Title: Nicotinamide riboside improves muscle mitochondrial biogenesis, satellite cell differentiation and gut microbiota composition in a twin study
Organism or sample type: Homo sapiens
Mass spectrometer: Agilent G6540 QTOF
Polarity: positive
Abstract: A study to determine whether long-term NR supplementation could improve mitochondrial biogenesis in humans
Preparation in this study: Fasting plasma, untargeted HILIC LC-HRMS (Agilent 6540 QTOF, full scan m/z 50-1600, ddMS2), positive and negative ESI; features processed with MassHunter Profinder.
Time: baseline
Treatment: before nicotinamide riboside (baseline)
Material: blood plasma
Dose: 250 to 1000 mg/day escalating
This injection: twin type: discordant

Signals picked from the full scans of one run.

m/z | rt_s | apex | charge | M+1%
163.132 | 738 | 4.6e2 | - | -
334.307 | 739 | 8.6e2 | - | -
364.306 | 739 | 6.9e2 | - | -
138.100 | 739 | 6.3e2 | - | -
352.326 | 739 | 4.4e2 | - | -
267.229 | 739 | 4.4e2 | - | -
111.055 | 739 | 6.5e2 | - | -
172.134 | 739 | 5.2e2 | - | -
234.096 | 739 | 4.8e2 | - | -
453.341 | 739 | 4.4e2 | - | -
209.163 | 740 | 7.2e2 | - | -
440.356 | 740 | 5.3e2 | - | -
211.144 | 740 | 5.2e2 | - | -
437.371 | 740 | 4.4e2 | - | -
111.091 | 741 | 7.1e2 | - | -
337.329 | 741 | 6.8e2 | - | -
280.238 | 741 | 5.6e2 | - | -
294.209 | 741 | 5.5e2 | - | -
172.170 | 741 | 4.4e2 | - | -
169.086 | 741 | 4.3e2 | - | -
110.059 | 741 | 4.2e2 | - | -
125.070 | 741 | 3.8e2 | - | -
369.348 | 741 | 4.8e2 | - | -
126.111 | 741 | 4.1e2 | - | -
122.081 | 742 | 1.1e3 | - | -
235.134 | 742 | 4.6e2 | - | -
245.193 | 742 | 6.4e2 | - | -
181.170 | 742 | 6.1e2 | - | -
197.130 | 743 | 5.0e2 | - | -
344.228 | 743 | 4.7e2 | - | -
541.446 | 744 | 7.0e2 | - | -
498.404 | 744 | 4.8e2 | - | -
208.136 | 744 | 4.1e2 | - | -
169.092 | 744 | 4.1e2 | - | -
365.343 | 744 | 7.0e2 | - | -
199.180 | 744 | 5.5e2 | - | -
318.024 | 744 | 4.0e2 | - | -
144.138 | 744 | 3.9e2 | - | -
64.016 | 745 | 1.2e3 | - | -
295.226 | 745 | 5.3e2 | - | -
319.288 | 745 | 4.6e2 | - | -
645.495 | 745 | 4.5e2 | - | -
224.175 | 746 | 4.4e2 | - | -
245.196 | 747 | 6.2e2 | - | -
311.185 | 747 | 4.8e2 | - | -
